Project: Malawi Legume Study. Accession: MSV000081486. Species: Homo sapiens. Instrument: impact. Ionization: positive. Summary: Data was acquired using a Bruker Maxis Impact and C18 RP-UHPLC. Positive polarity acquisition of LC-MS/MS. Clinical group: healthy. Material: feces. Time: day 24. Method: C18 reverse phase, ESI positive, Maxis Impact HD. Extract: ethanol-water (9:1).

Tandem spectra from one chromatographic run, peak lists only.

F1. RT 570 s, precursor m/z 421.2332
221.055	1.00
284.811	0.82
419.186	0.78
239.066	0.63
268.280	0.63
343.239	0.63
90.974	0.55
161.098	0.55
382.409	0.53
349.047	0.49
419.258	0.49
296.995	0.47
402.229	0.47
419.345	0.47
355.046	0.43
85.102	0.41
146.981	0.41
80.951	0.39

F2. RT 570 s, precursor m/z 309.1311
309.132	1.00
307.194	0.15
90.974	0.13
140.979	0.08
208.206	0.05
121.077	0.05
125.973	0.05
247.207	0.05

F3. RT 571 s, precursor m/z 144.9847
121.966	1.00
144.982	0.36
131.963	0.12
123.965	0.06

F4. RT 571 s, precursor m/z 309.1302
309.133	1.00
307.149	0.14
91.983	0.07
139.039	0.07
278.135	0.06
291.206	0.06
90.978	0.06
106.952	0.05
265.247	0.05
91.056	0.05
184.883	0.05
268.307	0.05
257.918	0.05
224.083	0.04
238.136	0.04
268.056	0.04

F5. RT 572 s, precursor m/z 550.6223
550.629	1.00
298.348	0.13
226.954	0.07
299.353	0.04
487.149	0.03
506.215	0.02
308.162	0.02
511.061	0.02
322.979	0.02
510.995	0.02
536.487	0.02
513.396	0.02
547.203	0.02
95.084	0.02
107.969	0.02
349.207	0.02
248.170	0.02
547.386	0.02

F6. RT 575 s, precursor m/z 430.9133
226.951	1.00
90.978	0.51
158.958	0.14
429.279	0.07
311.293	0.05
362.916	0.04
226.833	0.04
205.101	0.04
163.110	0.04
281.095	0.04
320.772	0.04
250.884	0.03
280.216	0.03
178.065	0.03
428.225	0.03
252.868	0.03
278.192	0.03
321.274	0.03

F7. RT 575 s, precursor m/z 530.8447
226.953	1.00
90.978	0.28
158.963	0.18
227.956	0.12
226.907	0.11
125.141	0.07
294.936	0.06
200.969	0.06
362.928	0.05
298.968	0.05
397.813	0.05
231.064	0.04
190.929	0.04
462.795	0.04
528.391	0.04
131.009	0.03
330.092	0.03
80.948	0.03

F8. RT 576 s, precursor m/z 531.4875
531.485	1.00
226.952	0.35
158.965	0.17
90.978	0.15
284.814	0.04
463.009	0.03
362.930	0.02
296.883	0.02
344.233	0.02
529.429	0.02
420.791	0.02
268.065	0.02
300.904	0.02
444.508	0.02
490.559	0.02
368.900	0.02
105.069	0.02
119.087	0.02

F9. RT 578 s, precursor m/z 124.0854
124.088	1.00
83.062	0.01
88.901	0.01
115.967	0.01

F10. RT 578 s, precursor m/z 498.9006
226.951	1.00
158.965	0.34
90.977	0.21
362.926	0.12
497.306	0.11
433.020	0.09
322.066	0.08
461.014	0.08
244.894	0.08
265.049	0.08
101.071	0.07
350.998	0.07
496.335	0.07
362.888	0.06
176.967	0.06
233.123	0.06
241.109	0.06
410.753	0.06

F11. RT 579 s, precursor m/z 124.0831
83.055	1.00
84.059	0.86
107.055	0.83
84.082	0.59

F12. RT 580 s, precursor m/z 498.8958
226.953	1.00
90.978	0.46
158.961	0.25
362.936	0.13
159.964	0.12
364.893	0.11
254.977	0.10
365.153	0.10
226.272	0.09
294.991	0.09
182.890	0.08
351.153	0.08
191.038	0.08
430.926	0.08
87.045	0.07
207.006	0.07
252.885	0.06
479.395	0.06

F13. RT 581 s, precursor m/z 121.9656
121.966	1.00
103.957	0.03

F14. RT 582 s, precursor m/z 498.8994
226.954	1.00
90.978	0.61
158.966	0.41
226.924	0.15
362.922	0.12
184.888	0.11
480.276	0.11
296.985	0.10
101.073	0.10
169.870	0.10
310.313	0.09
496.504	0.09
304.300	0.09
331.200	0.09
288.056	0.08
326.945	0.08
432.009	0.08
456.854	0.08

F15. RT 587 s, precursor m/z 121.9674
121.965	1.00
95.358	0.08

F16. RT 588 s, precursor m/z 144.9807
121.967	1.00
144.982	0.31
131.961	0.11
123.967	0.04
122.970	0.03

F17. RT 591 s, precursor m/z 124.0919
83.062	1.00
108.064	0.19
107.065	0.16

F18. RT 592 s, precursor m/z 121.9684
121.967	1.00
122.096	0.10
120.989	0.04
121.076	0.04

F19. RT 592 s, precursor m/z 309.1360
309.134	1.00
90.976	0.08
184.887	0.07
140.068	0.05
259.964	0.05
87.038	0.05
226.953	0.05
243.938	0.05
173.946	0.04
240.970	0.04
241.045	0.04
185.889	0.04
294.214	0.04
307.212	0.04
268.998	0.03
307.080	0.03
307.159	0.03
214.868	0.03

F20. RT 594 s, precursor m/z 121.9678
121.966	1.00
122.099	0.17
121.079	0.12

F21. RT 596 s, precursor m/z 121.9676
121.967	1.00
82.067	0.11
77.041	0.09

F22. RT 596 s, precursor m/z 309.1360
158.970	1.00
307.148	0.68
90.975	0.55
172.981	0.55
251.241	0.40
290.147	0.35
139.104	0.34
291.080	0.32
223.097	0.31
241.023	0.31
170.980	0.29
306.839	0.27
307.204	0.27
193.989	0.26
242.848	0.26
287.038	0.26

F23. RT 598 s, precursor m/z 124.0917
124.088	1.00
123.091	0.12
123.966	0.12
123.050	0.01
122.970	0.01

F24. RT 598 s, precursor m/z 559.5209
559.522	1.00
226.955	0.37
158.962	0.35
352.892	0.14
422.964	0.12
557.404	0.11
256.963	0.11
287.176	0.11
466.945	0.11
385.425	0.10
184.978	0.09
311.295	0.07
511.005	0.07
230.981	0.07
244.838	0.07
326.873	0.07
202.951	0.07
200.951	0.07

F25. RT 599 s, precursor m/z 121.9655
121.965	1.00
80.940	0.05
104.054	0.04

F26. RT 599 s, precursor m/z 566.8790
226.951	1.00
362.927	0.55
430.917	0.33
294.941	0.23
158.964	0.22
310.312	0.12
430.861	0.12
90.974	0.11
563.556	0.10
364.928	0.09
298.284	0.09
300.291	0.09
563.529	0.09
357.898	0.08
564.414	0.08
564.645	0.08
278.991	0.08
293.275	0.08

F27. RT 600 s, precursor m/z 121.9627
121.967	1.00
80.940	0.04
103.954	0.04

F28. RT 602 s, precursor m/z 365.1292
226.950	1.00
158.964	0.86
90.978	0.79
184.890	0.17
321.873	0.16
237.004	0.14
162.993	0.13
250.885	0.11
320.861	0.09
363.148	0.09
363.246	0.09
277.905	0.09
179.081	0.08
160.958	0.08
336.938	0.08
338.339	0.07
297.067	0.07
363.186	0.07

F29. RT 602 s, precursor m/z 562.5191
562.513	1.00
226.951	0.43
560.521	0.34
158.965	0.34
559.390	0.28
559.534	0.18
90.978	0.15
559.467	0.11
560.399	0.10
200.952	0.10
256.968	0.10
365.208	0.08
275.186	0.07
226.991	0.07
560.888	0.07
264.270	0.06
559.217	0.06
294.948	0.06

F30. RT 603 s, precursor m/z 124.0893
124.088	1.00
83.061	0.02
109.075	0.01
107.060	0.01
84.055	0.01

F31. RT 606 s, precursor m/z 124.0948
83.060	1.00
115.963	0.49
111.935	0.40

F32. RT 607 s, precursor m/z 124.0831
84.045	1.00

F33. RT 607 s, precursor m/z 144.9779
121.967	1.00
131.962	0.10
123.966	0.03

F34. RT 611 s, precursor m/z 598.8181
226.951	1.00
158.966	0.40
362.922	0.20
396.989	0.10
90.978	0.07
595.342	0.07
91.983	0.05
432.969	0.05
313.033	0.05
326.945	0.05
430.910	0.05
200.953	0.05
260.886	0.04
311.290	0.04
368.970	0.04
393.174	0.04
441.148	0.04
475.416	0.04

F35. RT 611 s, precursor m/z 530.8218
226.952	1.00
158.965	0.32
90.976	0.22
227.952	0.07
362.934	0.06
256.965	0.05
294.939	0.05
529.047	0.03
465.013	0.03
382.946	0.03
140.070	0.02
465.254	0.02
229.863	0.02
236.994	0.02
272.320	0.02

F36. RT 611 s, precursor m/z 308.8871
90.976	1.00
258.990	0.45
307.233	0.42
290.247	0.39
184.214	0.36
158.944	0.35
166.059	0.33
200.048	0.32
107.965	0.29
240.959	0.23

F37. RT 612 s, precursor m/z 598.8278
226.952	1.00
362.929	0.29
430.913	0.19
90.976	0.16
294.936	0.14
158.964	0.13
227.958	0.08
326.898	0.07
311.932	0.06
258.969	0.05
295.940	0.05
218.922	0.05
253.888	0.05
394.815	0.05
226.919	0.04
462.847	0.04
508.956	0.04
555.269	0.04

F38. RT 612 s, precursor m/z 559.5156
559.509	1.00
90.977	0.25
557.426	0.15
226.949	0.12
352.903	0.11
322.975	0.11
557.349	0.10
557.506	0.10
158.134	0.08
475.326	0.08
158.962	0.08
300.183	0.08
493.235	0.08
330.844	0.08
422.964	0.08
416.231	0.07
217.089	0.07
179.105	0.07

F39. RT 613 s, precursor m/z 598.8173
226.952	1.00
362.925	0.51
158.964	0.25
430.919	0.18
294.941	0.11
90.976	0.11
256.966	0.06
394.852	0.05
200.960	0.05
399.935	0.05
496.032	0.05
528.993	0.05
240.068	0.04
227.963	0.04
596.598	0.04
189.074	0.04
596.966	0.04
320.286	0.04

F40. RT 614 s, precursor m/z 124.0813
83.061	1.00
84.044	0.67

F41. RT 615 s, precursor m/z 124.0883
124.087	1.00
83.061	0.03
107.056	0.01

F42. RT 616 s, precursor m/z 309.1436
90.976	1.00
240.965	0.85
262.151	0.52
209.821	0.50
172.978	0.47
195.973	0.42
291.120	0.42
292.240	0.42
90.964	0.36
170.965	0.35
258.979	0.35
107.968	0.32
212.200	0.32
161.015	0.30
174.015	0.30
198.960	0.30
268.995	0.27
307.211	0.26

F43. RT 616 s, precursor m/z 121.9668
121.967	1.00
105.067	0.05

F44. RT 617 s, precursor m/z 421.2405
421.236	1.00
216.918	0.35
226.952	0.25
354.980	0.21
158.962	0.18
146.983	0.18
150.932	0.09
336.997	0.09
226.932	0.09
419.219	0.09
218.923	0.08
282.971	0.08
127.074	0.08
360.188	0.07
80.948	0.07
184.979	0.07
286.957	0.07
403.247	0.07

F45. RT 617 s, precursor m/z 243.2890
243.286	1.00
107.970	0.66
85.105	0.20
192.876	0.19
85.095	0.15
175.951	0.11
202.132	0.09

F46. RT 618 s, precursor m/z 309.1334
309.132	1.00
307.195	0.10
307.162	0.07
90.978	0.07
270.278	0.07
144.973	0.06
172.943	0.05
174.011	0.05
175.033	0.04
268.986	0.04
263.947	0.04
265.003	0.04
251.021	0.03

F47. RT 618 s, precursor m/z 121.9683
121.967	1.00
121.461	0.08
122.098	0.05

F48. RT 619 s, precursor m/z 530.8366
226.952	1.00
158.965	0.28
90.978	0.15
227.952	0.07
394.006	0.04
362.938	0.04
395.187	0.03
347.922	0.02
128.953	0.02
305.202	0.02
368.927	0.02
395.012	0.02
396.884	0.02
170.968	0.02
375.082	0.02
328.944	0.02

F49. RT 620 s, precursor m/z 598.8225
226.954	1.00
362.926	0.39
430.908	0.24
90.977	0.19
294.936	0.19
158.967	0.18
596.883	0.08
190.921	0.08
394.336	0.07
554.881	0.06
190.047	0.06
195.977	0.06
200.947	0.06
596.390	0.06
256.952	0.06
346.279	0.06
596.646	0.06
195.102	0.05

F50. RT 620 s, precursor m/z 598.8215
226.952	1.00
362.924	0.41
158.963	0.40
294.940	0.38
90.975	0.19
430.923	0.16
596.590	0.11
128.837	0.09
112.962	0.09
226.858	0.08
533.018	0.08
158.940	0.08
414.217	0.07
336.920	0.07
202.976	0.07
462.904	0.07
258.888	0.06
273.051	0.06

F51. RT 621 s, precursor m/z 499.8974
226.952	1.00
90.978	0.28
158.964	0.26
362.929	0.10
294.938	0.08
363.925	0.04
497.268	0.04
276.958	0.04
254.989	0.04
364.934	0.03
435.220	0.03
123.056	0.03
261.106	0.03
430.187	0.03
226.877	0.03
101.074	0.03
92.980	0.02
159.952	0.02

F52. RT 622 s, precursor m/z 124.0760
82.063	1.00

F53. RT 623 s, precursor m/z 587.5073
587.509	1.00
80.948	0.23
158.965	0.15
455.010	0.13
352.850	0.11
353.118	0.10
106.971	0.10
226.920	0.10
545.017	0.10
170.966	0.09
385.172	0.09
175.031	0.08
226.951	0.08
284.883	0.08
301.321	0.08
377.215	0.08
406.975	0.08
195.967	0.07

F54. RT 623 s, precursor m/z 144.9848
121.967	1.00
144.982	0.23
131.962	0.11
122.967	0.05
123.965	0.04

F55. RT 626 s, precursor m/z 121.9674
121.966	1.00
105.069	0.04

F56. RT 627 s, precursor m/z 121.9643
121.967	1.00
122.098	0.13
122.071	0.11
120.965	0.04

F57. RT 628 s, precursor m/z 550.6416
298.348	1.00
243.951	0.47
299.357	0.21
198.233	0.19
415.239	0.19
258.937	0.18
265.959	0.17
90.976	0.17
296.265	0.16
195.968	0.15
414.061	0.15
216.931	0.14
480.218	0.14
547.275	0.14
343.226	0.14
212.979	0.13
339.074	0.13
513.188	0.13

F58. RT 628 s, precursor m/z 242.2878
242.285	1.00
107.967	0.12
90.980	0.04
155.939	0.04
175.030	0.04
197.981	0.04
158.940	0.03
179.979	0.03
106.954	0.03
174.991	0.03
201.116	0.03
85.103	0.02

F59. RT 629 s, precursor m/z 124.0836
107.062	1.00
83.063	0.38
96.080	0.38
79.053	0.20

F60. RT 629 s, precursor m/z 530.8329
226.953	1.00
158.967	0.36
90.978	0.21
227.954	0.15
249.112	0.06
362.920	0.06
90.962	0.06
271.089	0.06
326.889	0.05
294.275	0.05
509.003	0.05
294.944	0.05
245.078	0.05
465.141	0.05
226.889	0.04
282.941	0.04
465.337	0.04
483.018	0.04

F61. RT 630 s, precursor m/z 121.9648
121.966	1.00
122.098	0.13
122.060	0.07

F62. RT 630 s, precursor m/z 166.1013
166.100	1.00
124.088	0.49
125.084	0.13
149.088	0.10
83.049	0.10
150.837	0.09
84.043	0.08
138.098	0.07
123.095	0.07
120.964	0.06
150.105	0.06
